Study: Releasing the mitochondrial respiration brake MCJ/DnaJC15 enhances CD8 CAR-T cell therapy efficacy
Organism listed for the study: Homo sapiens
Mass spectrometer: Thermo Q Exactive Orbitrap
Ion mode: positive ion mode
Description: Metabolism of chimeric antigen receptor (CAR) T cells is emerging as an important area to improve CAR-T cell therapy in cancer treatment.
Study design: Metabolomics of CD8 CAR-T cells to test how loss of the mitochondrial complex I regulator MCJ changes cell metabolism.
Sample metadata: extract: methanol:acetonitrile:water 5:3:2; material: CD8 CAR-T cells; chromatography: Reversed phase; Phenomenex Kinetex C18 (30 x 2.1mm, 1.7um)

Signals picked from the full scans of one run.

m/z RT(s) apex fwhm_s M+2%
116.107 25 1.1e5 31 -
140.002 25 7.0e4 14 -
170.961 25 6.5e4 22 -
221.117 25 5.1e4 21 -
228.232 25 4.2e4 21 -
122.547 25 4.1e4 9 -
91.054 25 3.8e4 3 -
189.959 25 3.6e4 13 -
143.107 25 3.4e4 2 -
269.925 25 3.3e4 10 -
158.013 25 3.0e4 12 -
198.001 25 2.7e4 8 -
110.522 25 2.6e4 5 -
98.096 25 2.0e4 12 -
508.188 25 1.9e4 6 -
102.013 25 1.9e4 7 -
137.060 25 1.8e4 5 -
139.982 25 1.3e5 12 -
199.989 25 8.3e4 21 -
252.943 25 8.2e4 20 -
172.019 25 7.4e4 16 -
260.011 25 7.4e4 7 -
107.060 25 7.2e4 5 -
236.957 25 7.2e4 22 -
236.995 25 5.1e4 8 -
219.948 25 4.2e4 13 -
120.024 25 3.8e4 18 -
213.006 25 3.7e4 3 -
127.123 25 3.5e4 7 -
94.045 25 3.5e4 7 -
253.951 25 3.1e4 10 -
182.033 25 2.9e4 10 -
247.965 25 2.9e4 6 -
190.967 25 2.6e4 10 -
275.983 25 2.5e4 5 -
326.223 25 2.4e4 8 -
178.159 25 2.1e4 3 -
241.179 25 1.8e4 6 -
149.071 25 1.7e4 4 -
454.110 25 7.8e4 2 -
